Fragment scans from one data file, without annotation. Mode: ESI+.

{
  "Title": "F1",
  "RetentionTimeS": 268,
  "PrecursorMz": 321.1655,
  "peaks": [
  {"mz": 121.0594, "intensity": 10000},
  {"mz": 102.1239, "intensity": 6084},
  {"mz": 165.0943, "intensity": 3389},
  {"mz": 123.0872, "intensity": 2500},
  {"mz": 119.0900, "intensity": 1809},
  {"mz": 131.0834, "intensity": 1514},
  {"mz": 128.0473, "intensity": 1481},
  {"mz": 149.0764, "intensity": 1382},
  {"mz": 175.1073, "intensity": 1382},
  {"mz": 151.0993, "intensity": 1217},
  {"mz": 261.1738, "intensity": 1118},
  {"mz": 275.1607, "intensity": 1118},
  {"mz": 173.0878, "intensity": 1086},
  {"mz": 143.0818, "intensity": 1053},
  {"mz": 97.0291, "intensity": 987},
  {"mz": 111.0389, "intensity": 987},
  {"mz": 95.0809, "intensity": 954},
  {"mz": 169.0840, "intensity": 954},
  {"mz": 259.1660, "intensity": 954},
  {"mz": 277.1871, "intensity": 954},
  {"mz": 166.0995, "intensity": 921}
]
}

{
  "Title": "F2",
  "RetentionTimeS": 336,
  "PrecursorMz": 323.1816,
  "peaks": [
  {"mz": 135.0762, "intensity": 10000},
  {"mz": 135.0835, "intensity": 9468},
  {"mz": 95.0437, "intensity": 6108},
  {"mz": 167.0668, "intensity": 5879},
  {"mz": 95.0499, "intensity": 5571},
  {"mz": 167.0750, "intensity": 5269},
  {"mz": 135.0688, "intensity": 4580},
  {"mz": 123.0802, "intensity": 4426},
  {"mz": 107.0861, "intensity": 4351},
  {"mz": 157.1066, "intensity": 4121},
  {"mz": 95.0375, "intensity": 3970},
  {"mz": 107.0927, "intensity": 3740},
  {"mz": 175.1073, "intensity": 3740},
  {"mz": 122.1028, "intensity": 3665},
  {"mz": 318.2784, "intensity": 3665},
  {"mz": 102.1303, "intensity": 3589},
  {"mz": 135.0909, "intensity": 3589},
  {"mz": 121.0943, "intensity": 3281},
  {"mz": 133.0027, "intensity": 3281},
  {"mz": 157.0986, "intensity": 3281},
  {"mz": 181.0907, "intensity": 3281},
  {"mz": 100.0805, "intensity": 3130}
]
}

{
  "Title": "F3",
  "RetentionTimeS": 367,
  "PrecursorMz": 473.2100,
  "peaks": [
  {"mz": 257.1558, "intensity": 10000},
  {"mz": 135.0835, "intensity": 2800},
  {"mz": 297.1370, "intensity": 2644},
  {"mz": 251.1318, "intensity": 1675},
  {"mz": 168.0697, "intensity": 1624},
  {"mz": 121.0594, "intensity": 1466},
  {"mz": 357.1620, "intensity": 1439},
  {"mz": 113.0961, "intensity": 1414},
  {"mz": 337.1777, "intensity": 1309},
  {"mz": 329.1561, "intensity": 1178},
  {"mz": 357.1140, "intensity": 1152},
  {"mz": 219.0929, "intensity": 1021},
  {"mz": 137.1359, "intensity": 995},
  {"mz": 401.8172, "intensity": 916},
  {"mz": 111.1125, "intensity": 890}
]
}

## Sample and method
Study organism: Fungi
Acquired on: micrOTOF
Preparation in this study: Crude extracts of fungal pure cultures analysed by UPLC-HR-ESI-MS/MS on a micrOTOF instrument.
Study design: Crude extracts of fungal strains isolated from the root endosphere of various plant species across Europe were profiled by UPLC-HR-ESI-MS/MS for chemotaxonomy. Each run is a different strain grown in pure culture, so there is no designed comparison between conditions.
Sample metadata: material: crude extract of pure culture; setting: root endosphere of plants, Europe; method: UPLC-HR-ESI-MS/MS micrOTOF
Study: Metabolomics-based chemotaxonomy of root endophytic fungi - UPLC-HR-ESI-MS/MS dataset
Accession: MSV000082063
